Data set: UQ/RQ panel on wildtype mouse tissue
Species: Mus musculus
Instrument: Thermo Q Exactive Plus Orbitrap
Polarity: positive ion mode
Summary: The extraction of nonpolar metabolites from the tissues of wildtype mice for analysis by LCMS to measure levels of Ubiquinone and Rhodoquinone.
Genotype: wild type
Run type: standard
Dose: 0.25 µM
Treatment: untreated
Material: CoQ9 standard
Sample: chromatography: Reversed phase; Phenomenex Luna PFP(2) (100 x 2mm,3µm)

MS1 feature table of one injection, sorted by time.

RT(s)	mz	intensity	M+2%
543	817.587	1.8e4	-
543	745.541	1.7e4	-
543	743.565	1.7e4	-
543	653.470	1.7e4	-
544	781.599	2.3e4	-
544	861.623	1.8e4	-
544	839.667	3.2e4	-
544	635.457	2.1e4	-
544	633.450	1.7e4	-
545	638.604	2.3e4	-
545	757.601	2.1e4	-
545	767.533	1.7e4	-
545	880.631	2.8e4	-
545	888.750	2.8e4	-
545	645.448	2.6e4	-
545	648.470	2.3e4	-
545	809.561	2.2e4	-
545	737.540	2.1e4	-
545	946.728	2.0e4	-
545	795.571	2.0e4	-
545	963.718	2.8e4	-
545	950.673	2.7e4	-
545	861.636	2.1e4	-
545	687.446	1.7e4	-
545	872.763	4.0e4	-
545	839.651	3.9e4	-
545	947.692	3.8e4	-
545	827.608	3.0e4	-
545	657.511	2.9e4	-
545	658.513	2.8e4	-
545	677.479	2.6e4	-
545	835.589	2.4e4	-
545	803.594	2.1e4	-
545	755.571	2.0e4	-
545	747.550	2.0e4	-
545	862.752	1.7e4	-
545	656.507	1.7e4	-
545	890.784	1.7e4	-
545	849.606	1.7e4	-
546	614.487	1.6e4	-
546	610.600	4.0e4	-
546	957.696	2.0e4	-
546	928.708	3.9e4	-
546	888.777	3.0e4	-
546	880.663	2.7e4	-
546	948.704	2.3e4	-
546	789.611	1.6e4	-
546	947.682	3.6e4	-
546	644.504	2.9e4	-
546	853.629	2.8e4	-
546	954.737	2.7e4	-
546	946.726	2.5e4	-
546	861.606	2.4e4	-
546	815.615	2.3e4	-
546	900.684	2.3e4	-
546	812.605	2.1e4	-
546	844.704	2.1e4	-
546	792.593	2.0e4	-
546	784.597	2.0e4	-
546	828.616	1.9e4	-
546	968.717	1.9e4	-
546	757.587	2.3e4	-
546	796.638	1.7e4	-
547	716.553	1.6e4	-
547	809.588	2.0e4	-
547	842.705	2.8e4	-
547	926.707	3.7e4	-
547	797.558	3.5e4	-
547	901.671	3.2e4	-
547	810.553	2.4e4	-
547	758.575	1.9e4	-
547	737.537	1.8e4	-
547	807.574	1.7e4	-
548	899.750	3.5e4	-
548	942.717	2.9e4	-
548	930.687	1.9e4	-
548	900.688	1.8e4	-
548	955.716	2.7e4	-
548	835.599	2.4e4	-
548	861.608	2.0e4	-
548	781.601	2.0e4	-
548	703.418	1.9e4	-
548	800.592	1.9e4	-
548	810.572	1.8e4	-
548	648.471	1.7e4	-
548	789.595	1.7e4	-
548	948.686	1.9e4	-
548	732.545	1.6e4	-
548	770.605	1.7e4	-
548	638.615	1.9e4	-
549	954.729	2.7e4	-
549	793.574	2.4e4	-
549	789.605	2.1e4	-
549	817.597	1.7e4	-
549	957.712	1.9e4	-
549	769.597	2.5e4	-
549	639.414	2.3e4	-
549	814.620	2.1e4	-
549	945.714	3.6e4	-
549	827.599	3.2e4	-
549	649.446	3.1e4	-
549	835.583	3.1e4	-
549	888.750	3.0e4	-
549	809.570	2.8e4	-
549	969.723	2.6e4	80
549	963.725	2.6e4	-
549	853.612	2.4e4	-
549	645.456	2.4e4	-
549	961.719	2.4e4	-
549	812.613	2.3e4	-
549	633.640	2.2e4	-
549	659.530	2.0e4	-
549	626.396	1.9e4	-
549	830.638	1.8e4	-
549	853.719	1.7e4	-
549	831.624	1.6e4	-
549	833.605	1.6e4	-
549	839.662	3.9e4	-
549	903.642	3.8e4	-
549	825.593	2.9e4	-
549	952.710	2.8e4	-
549	752.502	1.6e4	-
549	691.488	1.6e4	-
550	947.696	3.7e4	-
550	825.582	3.3e4	-
550	950.686	3.2e4	-
550	837.603	3.2e4	-
550	671.469	3.2e4	-
550	967.715	3.1e4	-
550	856.655	2.9e4	-
550	965.725	2.8e4	-
550	959.717	2.8e4	-
550	901.677	2.7e4	-
550	605.418	2.5e4	-
550	957.705	2.4e4	-
550	864.642	2.2e4	-
550	821.612	2.2e4	-
550	687.439	2.1e4	-
550	802.593	2.1e4	-
550	732.550	2.1e4	-
550	803.600	2.1e4	-
550	757.594	2.1e4	-
550	767.529	1.9e4	-
550	674.504	1.9e4	-
550	670.430	1.8e4	-
550	733.543	1.8e4	-
550	660.498	1.8e4	-
550	747.553	1.7e4	-
550	772.601	1.6e4	-
550	874.784	1.6e4	-
550	842.700	3.0e4	-
550	776.574	1.9e4	-
550	751.526	1.6e4	-
550	635.463	2.0e4	-
550	631.480	1.9e4	-
550	730.563	1.8e4	-
551	799.569	3.8e4	-
551	771.578	2.5e4	-
551	930.664	2.4e4	-
551	827.594	2.4e4	-
551	888.786	2.3e4	-
551	802.601	2.2e4	-
551	971.728	2.0e4	-
551	847.632	1.6e4	-
551	890.797	1.6e4	-
551	737.535	2.2e4	-
551	783.592	2.8e4	-
552	942.726	2.4e4	-
552	965.711	2.4e4	-
552	823.578	2.1e4	-
552	687.448	1.8e4	-
552	899.733	3.6e4	-
552	771.606	2.0e4	-
552	965.728	2.0e4	-
552	847.615	1.7e4	-
552	853.602	1.8e4	-
552	755.567	1.7e4	-
553	890.656	3.7e4	-
553	945.718	3.4e4	-
553	649.451	2.8e4	-
553	904.677	2.6e4	-
553	795.604	2.5e4	-
553	693.469	2.0e4	-
553	874.803	1.9e4	-
553	745.539	1.8e4	-
553	721.498	1.7e4	-
553	903.643	3.5e4	-
553	942.711	3.1e4	-
553	843.714	2.9e4	-
553	888.748	2.9e4	-
553	786.589	2.5e4	-
553	673.489	2.5e4	-
553	827.605	2.5e4	-
553	629.483	2.4e4	-
553	902.704	2.3e4	-
553	703.401	2.3e4	-
553	761.575	2.0e4	-
553	845.615	1.9e4	-
553	631.470	1.9e4	-
553	791.558	1.8e4	-
553	687.437	1.8e4	-
553	877.628	1.6e4	-
553	855.650	4.0e4	-
553	839.667	3.8e4	-
553	901.677	3.2e4	-
553	797.572	3.0e4	-
553	759.563	2.9e4	-
553	769.602	2.7e4	-
553	629.477	2.7e4	-
553	955.716	2.6e4	-
553	959.710	2.6e4	-
553	793.580	2.5e4	-
553	729.422	2.4e4	-
553	948.700	2.3e4	-
553	969.724	2.2e4	-
553	877.752	2.2e4	-
553	838.620	2.1e4	-
553	971.742	1.8e4	-
553	847.635	1.8e4	-
553	796.633	1.7e4	-
553	788.601	2.6e4	-
553	851.605	2.0e4	-
553	861.618	1.9e4	-
553	638.608	2.2e4	-
553	645.456	2.2e4	-
554	766.525	2.6e4	-
554	635.455	2.0e4	-
554	621.442	2.9e4	-
554	751.524	1.7e4	-
554	945.732	2.7e4	-
554	688.526	2.3e4	-
554	675.504	2.2e4	-
554	814.635	1.9e4	-
554	795.564	1.6e4	-
555	903.654	3.1e4	-
555	793.585	2.2e4	-
555	830.645	1.9e4	-
555	827.593	2.3e4	-
555	888.787	2.4e4	-
555	944.732	2.2e4	-
555	902.709	1.6e4	-
555	899.743	3.5e4	-
555	947.683	2.9e4	-
555	677.487	2.2e4	-
555	814.625	2.1e4	-
555	786.594	2.1e4	-
555	789.593	1.9e4	-
555	604.608	1.8e4	-
555	968.721	1.7e4	-
555	800.575	1.7e4	-
556	952.711	3.5e4	-
556	809.577	3.2e4	-
556	950.678	3.0e4	-
556	954.736	2.8e4	-
556	815.616	2.6e4	-
556	835.584	2.5e4	-
556	829.624	2.3e4	-
556	971.735	2.2e4	-
556	812.600	2.0e4	-
556	688.533	2.0e4	-
556	807.582	1.9e4	-
556	970.738	1.7e4	-
556	761.569	1.7e4	-
556	642.512	1.8e4	-
556	864.652	2.1e4	-
556	635.461	1.9e4	-
557	810.570	1.7e4	-
557	839.652	3.6e4	-
557	928.708	3.4e4	-
557	825.585	2.4e4	-
557	969.723	2.2e4	-
557	604.618	1.9e4	-
557	845.605	1.7e4	-
557	859.689	2.6e4	-
557	673.486	2.5e4	-
557	842.700	2.4e4	-
557	835.571	2.1e4	-
557	904.659	2.1e4	-
557	802.595	2.0e4	-
557	803.596	1.7e4	-
557	812.615	1.7e4	-
557	847.632	1.6e4	-
557	843.717	2.4e4	-
557	795.607	2.2e4	-
557	771.579	2.1e4	-
557	767.542	1.9e4	-
557	851.600	1.7e4	-
557	837.597	3.3e4	-
557	693.475	2.1e4	-
557	755.577	1.8e4	-
557	638.599	1.8e4	-
558	947.698	3.6e4	-
558	840.677	3.5e4	-
558	942.719	3.3e4	-
558	797.572	3.2e4	-
558	673.492	3.1e4	-
558	783.590	3.1e4	-
558	944.718	3.0e4	-
558	967.711	2.9e4	-
558	677.476	2.9e4	-
558	864.644	2.8e4	-
558	961.718	2.6e4	-
558	877.748	2.5e4	-
558	874.804	2.1e4	-
558	631.562	2.0e4	-
558	828.620	2.0e4	-
558	732.547	1.9e4	-
558	731.551	1.8e4	-
558	880.751	1.7e4	-
558	853.718	1.7e4	-
558	650.446	1.6e4	-
558	942.730	3.0e4	-
558	954.737	2.7e4	-
558	950.686	2.4e4	-
558	946.729	2.1e4	-
558	861.602	2.0e4	-
558	611.600	2.0e4	-
558	703.401	2.0e4	-
558	795.564	1.9e4	-
558	833.602	1.9e4	-
558	770.612	1.7e4	-
558	902.720	1.9e4	-
558	904.674	2.0e4	-
558	769.608	1.9e4	-
558	945.727	3.0e4	-
558	737.545	2.1e4	-
558	789.607	1.7e4	-
559	635.465	1.9e4	-
559	810.553	1.8e4	-
559	948.698	2.0e4	-
559	900.686	2.0e4	-
559	666.459	1.7e4	-
559	926.709	3.7e4	-
559	903.669	3.6e4	-
559	928.707	3.0e4	-
559	683.431	2.9e4	-
559	619.438	2.7e4	-
559	955.717	2.7e4	-
559	759.560	2.7e4	-
559	965.717	2.6e4	-
559	853.618	2.2e4	-
559	851.603	2.1e4	-
559	672.536	2.1e4	-
559	659.530	2.0e4	-
559	693.467	1.7e4	-
559	815.637	2.4e4	-
559	761.573	2.2e4	-
559	954.723	2.1e4	-
559	769.596	2.0e4	-
559	687.445	1.7e4	-
560	809.576	2.5e4	-
560	821.613	2.1e4	-
560	877.743	1.9e4	-
560	784.594	1.6e4	-
560	945.720	3.6e4	-
560	797.568	2.8e4	-
560	930.665	2.5e4	-
560	829.622	2.4e4	-
560	838.606	2.3e4	-
560	847.629	2.2e4	-
560	733.543	1.9e4	-
560	844.710	1.7e4	-
560	781.591	1.7e4	-
560	874.787	1.7e4	-
560	901.688	2.9e4	-
560	635.465	2.0e4	-
560	880.654	2.1e4	-
560	859.679	2.0e4	-
560	673.497	2.0e4	-
560	788.596	2.8e4	-
560	969.726	2.5e4	69
560	793.581	2.4e4	-
560	703.401	2.1e4	-
560	877.752	2.1e4	-
560	861.620	2.0e4	-
560	956.729	1.8e4	-
560	747.545	1.7e4	-
560	878.741	1.7e4	-
560	732.551	1.7e4	-
560	796.545	1.7e4	-
560	964.726	1.6e4	-
561	621.437	3.0e4	-
561	614.808	2.2e4	-
561	629.475	2.1e4	-
561	640.590	2.0e4	-
561	611.602	1.9e4	-
561	648.476	1.9e4	-
561	631.480	1.8e4	-
561	812.613	1.7e4	-
561	888.761	2.6e4	-
561	713.445	2.0e4	-
561	675.501	2.0e4	-
561	703.417	1.7e4	-
561	638.604	2.1e4	-
562	814.619	2.4e4	-
562	955.710	2.1e4	-
562	810.552	1.8e4	-
562	723.508	1.8e4	-
562	815.635	1.8e4	-
562	829.612	1.6e4	-
